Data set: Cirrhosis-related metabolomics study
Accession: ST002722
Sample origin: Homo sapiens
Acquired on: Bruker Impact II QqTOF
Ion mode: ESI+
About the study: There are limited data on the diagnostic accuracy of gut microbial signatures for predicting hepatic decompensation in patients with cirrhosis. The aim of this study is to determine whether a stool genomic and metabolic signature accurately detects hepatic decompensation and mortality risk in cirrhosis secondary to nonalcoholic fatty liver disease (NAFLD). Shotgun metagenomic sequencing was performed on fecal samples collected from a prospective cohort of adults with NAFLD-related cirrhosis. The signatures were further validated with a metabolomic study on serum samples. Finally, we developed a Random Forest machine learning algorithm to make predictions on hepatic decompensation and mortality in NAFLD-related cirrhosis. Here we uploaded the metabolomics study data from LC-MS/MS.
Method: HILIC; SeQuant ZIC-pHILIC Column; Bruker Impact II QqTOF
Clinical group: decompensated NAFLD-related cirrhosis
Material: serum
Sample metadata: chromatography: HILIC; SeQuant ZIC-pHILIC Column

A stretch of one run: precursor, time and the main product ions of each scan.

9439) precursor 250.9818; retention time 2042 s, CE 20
196.965  34
223.976  66
241.987  100

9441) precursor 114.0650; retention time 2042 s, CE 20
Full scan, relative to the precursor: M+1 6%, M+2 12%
70.065  100
114.066  78

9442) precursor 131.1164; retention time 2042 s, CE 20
86.096  100

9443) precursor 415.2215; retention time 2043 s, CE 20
119.085  100

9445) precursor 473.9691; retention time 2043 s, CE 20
464.954  100

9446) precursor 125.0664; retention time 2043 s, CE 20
84.045  100

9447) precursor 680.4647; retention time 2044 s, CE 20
607.396  24
663.454  100
664.456  72
665.458  16

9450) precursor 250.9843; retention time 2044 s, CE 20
196.966  71
223.976  100
241.986  100
250.985  55

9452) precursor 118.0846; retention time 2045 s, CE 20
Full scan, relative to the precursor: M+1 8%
72.081  100

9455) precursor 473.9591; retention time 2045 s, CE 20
464.956  97
473.959  100

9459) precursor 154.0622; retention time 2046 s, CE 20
95.061  100

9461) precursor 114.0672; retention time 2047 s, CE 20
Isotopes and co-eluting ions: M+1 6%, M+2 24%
70.065  91
114.066  100
